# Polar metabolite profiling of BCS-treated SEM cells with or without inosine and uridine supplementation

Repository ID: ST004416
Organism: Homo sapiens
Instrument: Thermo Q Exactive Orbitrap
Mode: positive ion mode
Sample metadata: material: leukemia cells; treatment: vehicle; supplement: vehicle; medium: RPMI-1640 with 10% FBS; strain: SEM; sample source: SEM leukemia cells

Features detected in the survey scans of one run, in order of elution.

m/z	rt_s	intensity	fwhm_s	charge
130.086	73	6.4e4	68	-
254.121	74	7.2e4	36	-
301.089	74	6.4e4	46	-
227.128	75	7.9e4	93	-
512.415	75	7.5e4	75	-
115.075	75	7.2e4	86	-
260.185	75	6.7e4	83	-
148.060	75	6.2e4	31	-
257.222	75	6.1e4	36	-
278.247	77	2.6e5	54	-
285.205	77	5.6e4	65	-
844.433	79	6.2e4	29	-
152.071	79	5.4e4	43	-
273.253	79	5.1e4	12	-
85.076	80	2.8e5	8	-
103.086	80	1.1e5	8	-
188.128	80	7.5e4	87	-
377.325	80	5.4e4	61	-
614.481	81	8.2e4	86	-
142.086	81	8.2e4	93	-
336.310	81	6.7e4	64	-
81.070	81	6.1e4	57	-
212.201	81	5.7e4	37	-
228.123	81	5.3e4	17	-
154.086	81	5.3e4	36	-
294.206	83	5.4e4	11	-
283.175	84	1.2e5	67	-
101.060	84	6.5e4	89	-
243.206	84	5.9e4	28	-
747.608	84	5.1e4	27	-
237.169	85	7.5e4	87	-
193.144	85	7.3e4	87	-
179.143	85	5.7e4	19	-
125.096	85	5.5e4	21	-
71.939	86	8.1e5	25	-
120.065	86	8.9e4	97	-
228.159	86	5.5e4	31	-
158.117	88	8.1e4	93	-
85.076	89	4.1e5	5	-
123.040	89	6.8e4	16	-
150.112	89	6.6e4	74	-
138.055	89	6.6e4	81	-
254.084	90	1.0e5	65	-
343.154	90	6.2e4	23	-
240.152	90	6.2e4	42	-
297.242	90	6.1e4	36	-
437.373	90	6.0e4	35	-
658.508	90	5.9e4	62	-
93.021	90	5.5e4	75	-
333.299	91	8.4e4	92	-
522.252	91	7.5e4	92	-
283.190	91	5.7e4	65	-
432.280	92	2.0e5	57	1
708.484	92	1.1e5	92	-
280.100	92	1.1e5	89	-
619.525	92	6.8e4	80	-
229.143	92	5.4e4	17	-
384.295	94	1.2e5	63	-
200.128	94	7.5e4	82	-
151.112	94	6.2e4	13	-
99.055	94	6.1e4	14	-
398.178	94	5.7e4	39	-
388.253	95	2.3e5	54	-
476.306	95	1.4e5	57	-
239.128	95	8.0e4	90	-
184.133	95	7.0e4	71	-
270.115	95	5.8e4	27	-
434.311	97	6.8e4	83	-
344.227	98	2.0e5	53	-
211.096	98	5.5e4	90	-
172.097	98	5.5e4	75	-
293.195	100	6.1e4	59	-
133.079	100	6.1e4	19	-
328.295	101	9.7e4	48	-
319.284	101	7.3e4	43	-
110.071	101	5.3e4	7	-
123.092	102	1.3e5	100	-
172.116	102	5.1e4	8	-
299.257	103	6.4e4	66	-
267.195	104	9.7e4	95	-
85.076	107	9.8e5	8	-
838.555	107	6.6e5	19	-
103.087	107	3.8e5	8	-
837.545	107	2.7e5	7	-
577.518	109	3.6e5	10	-
87.399	110	8.0e5	5	-
825.065	110	4.2e5	9	-
866.062	110	4.1e5	6	-
811.050	110	3.9e5	8	-
658.291	110	3.8e5	6	-
861.093	110	3.8e5	6	-
887.566	111	1.0e6	23	-
674.285	111	8.0e5	14	-
645.428	111	6.7e5	17	2
902.570	111	6.1e5	9	-
612.400	111	6.0e5	13	-
816.566	111	4.7e5	12	-
847.077	111	4.3e5	10	-
802.550	111	3.8e5	8	-
805.535	111	3.5e5	7	-
625.517	111	3.4e5	8	-
776.551	111	3.4e5	6	-
564.698	113	6.1e5	10	-
540.346	113	5.2e5	9	-
771.607	113	4.9e5	8	-
888.074	113	4.4e5	6	-
676.301	113	4.4e5	12	-
798.596	113	4.1e5	6	-
793.555	113	3.8e5	7	-
788.542	114	8.4e5	20	2
568.375	114	8.2e5	16	3
597.726	114	7.9e5	18	3
569.695	114	7.3e5	7	-
587.889	114	7.1e5	28	-
794.506	114	6.5e5	9	-
604.062	114	6.4e5	8	-
845.523	114	5.9e5	15	-
550.023	114	5.3e5	11	-
736.575	114	5.3e5	5	-
860.040	114	4.9e5	8	-
545.360	114	4.8e5	9	-
816.016	115	9.6e5	17	-
583.385	115	8.6e5	20	-
844.046	115	8.5e5	22	-
831.035	115	8.4e5	18	-
470.332	115	8.2e5	31	-
758.481	115	7.7e5	19	-
837.523	115	7.5e5	10	-
854.571	115	7.3e5	16	-
625.896	115	7.2e5	16	-
600.395	115	6.8e5	10	-
553.702	115	5.9e5	13	-
492.345	115	5.2e5	11	-
525.670	115	5.1e5	10	-
868.589	115	4.6e5	10	-
840.571	115	4.3e5	15	-
491.333	115	4.2e5	9	-
658.472	116	8.5e5	25	-
555.019	116	7.0e5	13	3
766.571	116	6.3e5	36	-
520.339	116	6.2e5	11	-
476.314	116	6.0e5	11	-
940.598	116	4.8e5	6	-
761.515	116	4.7e5	10	-
703.506	116	4.7e5	6	-
583.720	116	4.5e5	9	-
700.570	117	1.0e6	26	-
802.000	117	1.0e6	17	-
778.510	117	8.9e5	25	-
780.550	117	8.6e5	25	-
762.525	117	8.5e5	29	-
578.382	117	8.4e5	21	-
81.394	117	8.2e5	29	-
617.396	117	7.7e5	13	-
939.596	117	7.6e5	16	2
836.543	117	7.5e5	19	-
676.942	117	7.0e5	29	-
814.556	117	6.7e5	21	-
605.549	117	6.6e5	18	-
603.884	117	6.3e5	15	-
820.619	117	5.9e5	21	-
599.045	117	5.8e5	7	3
589.385	117	5.8e5	12	-
87.511	117	5.8e5	18	-
570.030	117	5.7e5	17	-
720.551	117	5.5e5	11	-
812.543	117	5.2e5	21	-
629.549	117	4.9e5	16	-
82.386	117	4.4e5	10	-
587.387	118	1.0e6	23	-
686.430	118	1.0e6	15	-
84.620	118	1.0e6	25	-
815.514	118	9.7e5	13	-
426.305	118	9.6e5	21	-
87.623	118	8.9e5	31	-
862.534	118	8.8e5	16	-
743.496	118	8.7e5	22	-
661.925	118	8.2e5	22	2
846.538	118	7.8e5	19	-
824.014	118	6.9e5	20	-
792.588	118	6.8e5	10	-
78.174	118	6.6e5	16	-
725.529	118	6.5e5	22	-
859.540	118	6.4e5	11	-
565.373	118	6.2e5	10	-
791.621	118	6.2e5	21	-
882.603	118	6.0e5	15	-
846.025	118	5.7e5	11	-
888.568	118	5.5e5	18	-
772.490	118	5.4e5	11	-
838.029	118	5.4e5	15	-
748.525	118	5.4e5	13	-
702.563	118	5.3e5	6	-
84.284	118	5.3e5	15	-
699.471	118	4.9e5	9	-
822.634	118	4.4e5	14	-
730.458	119	1.0e6	17	-
625.394	119	9.8e5	20	-
704.522	119	9.4e5	21	-
770.602	119	9.3e5	30	-
667.442	119	9.0e5	18	2
440.286	119	7.4e5	11	-
731.605	119	5.2e5	11	-
757.554	119	5.0e5	11	-
125.000	119	4.9e5	20	-
87.734	119	4.3e5	11	-
802.509	121	8.4e5	18	-
468.818	121	8.2e5	32	-
800.613	121	7.3e5	26	-
865.557	121	7.0e5	20	-
583.051	121	6.9e5	17	-
447.346	121	6.9e5	17	-
530.288	121	6.8e5	18	-
438.971	121	6.4e5	9	-
794.564	121	6.4e5	23	-
627.076	121	6.0e5	14	3
612.735	121	5.6e5	16	-
675.541	121	5.6e5	18	-
412.290	121	5.1e5	13	-
531.325	122	9.8e5	17	-
343.187	122	9.3e5	25	-
745.556	122	9.1e5	25	-
863.626	122	7.7e5	28	-
878.604	122	7.3e5	21	-
868.038	122	6.8e5	16	-
614.446	122	6.5e5	15	-
448.318	122	6.2e5	16	-
457.303	122	6.2e5	10	-
890.565	122	6.1e5	11	-
780.588	122	5.8e5	13	-
84.507	122	5.5e5	21	-
534.858	123	9.8e5	28	-
773.586	123	9.3e5	31	-
871.996	123	8.9e5	22	1
426.014	123	7.9e5	13	-
716.557	123	7.8e5	29	-
424.290	123	7.6e5	17	-
601.372	123	7.6e5	24	-
454.283	123	7.3e5	23	-
642.403	123	6.4e5	13	-
739.951	124	9.2e5	20	-
773.622	124	7.8e5	32	-
467.301	124	6.0e5	15	-
646.434	124	5.7e5	18	-
538.519	124	5.6e5	19	-
872.541	124	5.5e5	7	-
423.776	125	7.9e5	13	-
272.222	125	7.6e5	10	-
507.310	125	7.2e5	10	-
522.356	125	6.8e5	18	-
74.711	125	6.7e5	18	-
115.075	125	6.3e5	29	-
615.712	125	6.2e5	17	-
728.465	125	5.9e5	22	-
956.561	126	9.3e5	18	-
254.211	126	9.2e5	16	-
445.288	126	7.9e5	22	-
367.268	126	7.6e5	14	-
368.263	126	7.1e5	29	-
464.282	126	6.7e5	7	-
72.265	126	6.4e5	21	-
77.157	126	6.1e5	15	-
79.603	126	5.3e5	11	-
275.112	126	4.5e5	13	-
517.330	127	7.7e5	11	-
502.040	127	6.6e5	18	-
315.122	127	6.5e5	22	-
692.556	127	5.7e5	36	-
460.203	127	4.8e5	46	-
607.874	129	9.3e5	17	-
348.722	129	8.9e5	16	-
401.763	129	8.8e5	13	-
277.200	129	8.2e5	20	-
81.825	129	5.3e5	10	-
379.750	130	7.6e5	20	-
654.433	130	7.3e5	7	-
91.054	130	6.5e5	16	-
76.933	130	6.5e5	17	-
293.195	130	4.6e5	7	-
302.243	131	9.9e5	16	-
601.038	131	9.3e5	19	-
450.321	131	8.5e5	11	-
209.154	131	7.9e5	40	-
432.310	131	7.5e5	11	-
163.148	131	6.8e5	24	-
488.302	131	6.2e5	7	-
240.196	131	5.8e5	10	-
664.458	131	4.7e5	55	-
447.346	131	3.8e5	29	-
370.279	132	9.6e5	20	-
72.041	132	8.2e5	16	-
225.196	132	8.1e5	9	-
276.195	132	7.7e5	56	-
333.206	132	6.9e5	23	-
114.037	132	6.1e5	8	-
312.238	132	3.9e5	9	-
335.222	133	8.5e5	18	-
193.159	133	8.4e5	26	-
184.170	133	7.8e5	11	-
412.745	133	7.3e5	24	-
616.046	133	6.7e5	14	-
192.138	133	6.3e5	23	-
181.159	133	5.8e5	20	-
227.164	133	5.7e5	7	-
175.148	133	5.1e5	32	-
625.896	133	5.0e5	7	-
211.169	134	8.6e5	31	-
239.128	134	7.8e5	11	-
166.159	134	6.7e5	10	-
347.208	134	5.2e5	11	-
446.259	135	6.6e5	6	-
255.185	137	8.8e5	16	-
211.096	137	7.9e5	26	-
219.057	137	7.3e5	10	-
170.154	137	7.2e5	10	-
667.442	137	5.8e5	24	-
152.143	137	5.4e5	6	-
225.148	137	5.0e5	21	-
469.628	137	4.0e5	13	-
237.169	138	9.8e5	11	-
402.233	138	9.6e5	9	-
201.160	138	7.6e5	11	-
411.222	138	7.2e5	9	-
843.545	138	6.2e5	7	-
118.065	138	6.1e5	39	-
281.195	138	6.0e5	10	-
183.102	138	4.4e5	39	-
327.201	139	7.9e5	10	-
358.207	139	7.8e5	13	-
367.195	139	7.1e5	14	-
200.164	139	5.0e5	43	-
794.565	139	4.0e5	35	-
384.222	140	8.4e5	13	-
408.002	140	4.6e5	8	-
448.987	140	4.6e5	28	-
778.570	140	3.9e5	6	-
872.993	141	4.6e5	28	-
866.036	141	4.6e5	7	-
239.139	141	3.8e5	44	-
774.482	142	3.8e5	9	-
478.964	142	3.6e5	6	-
287.232	144	5.3e5	14	-
224.164	144	4.4e5	21	-
354.336	144	3.8e5	54	-
244.154	144	3.3e5	10	-
155.107	144	3.1e5	5	-
202.144	145	5.0e5	15	-
98.071	146	6.6e5	7	-
172.133	146	5.1e5	41	-
206.075	146	4.8e5	25	-
444.275	146	2.9e5	7	-
169.086	147	5.7e5	23	-
156.138	147	4.8e5	20	-
680.478	147	4.2e5	59	-
793.502	147	3.0e5	9	-
314.180	148	7.7e5	20	-
123.080	148	4.9e5	38	-
180.102	148	4.7e5	31	-
186.112	148	4.1e5	9	-
187.097	148	3.7e5	14	-
227.164	148	3.7e5	33	-
162.038	148	3.0e5	5	-
194.081	149	9.1e5	16	-
238.082	149	3.6e5	9	-
135.101	150	3.8e5	36	-
625.394	150	3.2e5	6	-
297.154	150	2.4e5	10	-
151.087	152	7.0e5	13	-
274.273	152	5.7e5	28	-
196.097	152	4.9e5	14	-
177.112	152	4.4e5	29	-
167.107	152	3.5e5	16	-
746.526	152	3.4e5	8	-
330.336	152	3.4e5	13	-
609.398	153	5.0e5	12	-
205.086	153	4.9e5	59	-
800.614	153	3.4e5	41	-
133.086	154	7.9e5	26	-
228.159	154	5.8e5	40	-
700.570	154	3.7e5	31	-
454.283	154	3.4e5	25	-
534.858	154	3.3e5	10	-
612.555	154	3.2e5	18	-
281.195	154	2.9e5	12	-
689.955	154	2.7e5	8	-
212.149	155	7.6e5	14	-
358.367	155	6.5e5	58	-
444.379	155	4.9e5	44	-
557.680	155	3.5e5	22	-
654.429	155	3.1e5	14	-
778.509	155	2.9e5	9	-
417.020	156	8.1e5	17	-
285.094	156	4.7e5	84	-
821.532	156	4.7e5	9	2
711.969	156	4.3e5	15	-
457.303	156	4.0e5	58	-
149.071	156	3.4e5	10	-
792.591	156	3.1e5	13	-
791.623	156	2.8e5	44	-
315.122	157	3.9e5	15	-
